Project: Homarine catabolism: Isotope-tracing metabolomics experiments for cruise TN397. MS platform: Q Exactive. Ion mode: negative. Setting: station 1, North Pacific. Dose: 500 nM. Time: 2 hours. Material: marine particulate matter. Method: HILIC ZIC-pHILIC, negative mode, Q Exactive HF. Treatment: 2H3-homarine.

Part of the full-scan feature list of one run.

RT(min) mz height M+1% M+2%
24.51 84.0272 2.6e5 - -
24.51 89.0133 2.1e5 - -
24.51 88.0392 9.5e4 - -
24.53 93.0334 4.8e5 - -
24.53 112.0393 3.0e5 - -
24.53 153.0297 2.9e5 - -
24.53 80.9157 1.8e5 - -
24.53 133.9842 1.5e5 - -
24.53 147.0555 6.6e4 - -
24.53 142.0137 5.7e4 - -
24.53 126.0661 5.3e4 - -
24.53 70.0287 4.8e4 - -
24.55 165.0661 6.7e4 - -
24.55 125.0539 5.3e4 - -
24.58 99.0076 1.1e5 - -
24.58 183.0406 7.4e4 - -
24.58 199.0620 5.9e4 - -
24.59 83.0001 1.2e5 - -
24.59 157.0113 6.4e4 - -
24.61 143.1068 2.1e5 - -
24.61 89.0232 1.8e5 - -
24.61 119.0604 5.2e4 - -
24.62 94.0287 5.1e5 - -
24.62 198.0516 7.5e4 - -
24.62 200.0573 6.0e4 - -
24.62 174.9404 5.9e4 - -
24.62 204.0886 5.4e4 - -
24.62 109.0284 5.0e4 - -
24.62 88.9869 4.6e4 - -
24.64 142.0401 8.0e4 - -
24.64 120.0274 6.0e4 - -
24.64 235.0835 5.6e4 - -
24.64 126.0661 4.4e4 - -
24.64 142.0500 4.2e4 - -
24.65 138.9135 6.8e4 - -
24.67 214.0802 9.0e4 - -
24.67 143.0354 4.3e4 - -
24.68 75.0188 7.3e4 - -
24.68 158.0460 6.0e4 - -
24.70 68.0242 8.8e4 - -
24.70 117.0447 7.2e4 - -
24.70 159.0403 6.9e4 - -
24.70 139.0616 6.4e4 - -
24.70 198.0224 5.5e4 - -
24.71 115.0390 2.6e5 - -
24.71 61.0017 2.4e5 - -
24.71 116.0342 2.1e5 - -
24.71 192.9720 6.8e4 - -
24.73 84.0079 5.3e5 - -
24.73 153.0491 5.9e4 - -
24.73 165.0491 4.7e4 - -
24.74 100.0029 5.2e5 - -
24.74 165.0410 1.7e5 - -
24.74 102.0549 1.0e5 - -
24.74 171.1383 8.0e4 - -
24.74 103.0290 6.8e4 - -
24.74 122.0713 5.2e4 - -
24.74 147.0555 5.2e4 - -
24.76 111.0553 4.9e5 - -
24.76 141.0296 3.8e5 - -
24.76 101.0345 3.2e5 - -
24.76 109.0032 1.8e5 - -
24.76 214.0815 8.2e4 - -
24.76 197.0677 6.2e4 - -
24.76 228.0889 5.7e4 - -
24.76 182.0276 4.6e4 - -
24.76 272.9245 4.4e4 - -
24.78 184.0068 3.6e5 - -
24.78 102.0185 3.2e5 - -
24.78 135.0190 3.0e5 - -
24.78 97.0032 2.9e5 - -
24.78 85.0283 1.4e5 - -
24.78 188.0462 4.9e4 - -
24.78 244.0840 4.3e4 - -
24.79 100.9981 1.1e5 - -
24.79 106.0156 9.7e4 - -
24.79 80.0004 9.1e4 - -
24.79 220.0837 7.6e4 - -
24.79 174.0301 6.1e4 - -
24.79 198.0782 5.2e4 - -
24.81 87.0076 5.4e5 - -
24.81 87.0188 2.9e5 - -
24.81 128.0343 2.1e5 - -
24.81 123.0077 6.3e4 - -
24.81 146.0544 5.1e4 - -
24.82 117.0181 1.5e5 - -
24.84 227.0574 5.5e4 - -
24.84 218.0679 5.4e4 - -
24.84 124.9981 4.9e4 - -
24.84 233.0677 4.5e4 - -
24.85 138.9135 5.1e4 - -
24.85 126.0662 4.7e4 - -
24.87 123.0190 5.2e5 - -
24.87 88.0029 3.2e5 - -
24.87 157.1226 2.0e5 - -
24.87 79.0289 1.6e5 - -
24.87 124.0142 1.4e5 - -
24.87 103.0025 9.8e4 - -
24.87 200.0574 6.5e4 - -
24.87 115.0026 5.8e4 - -
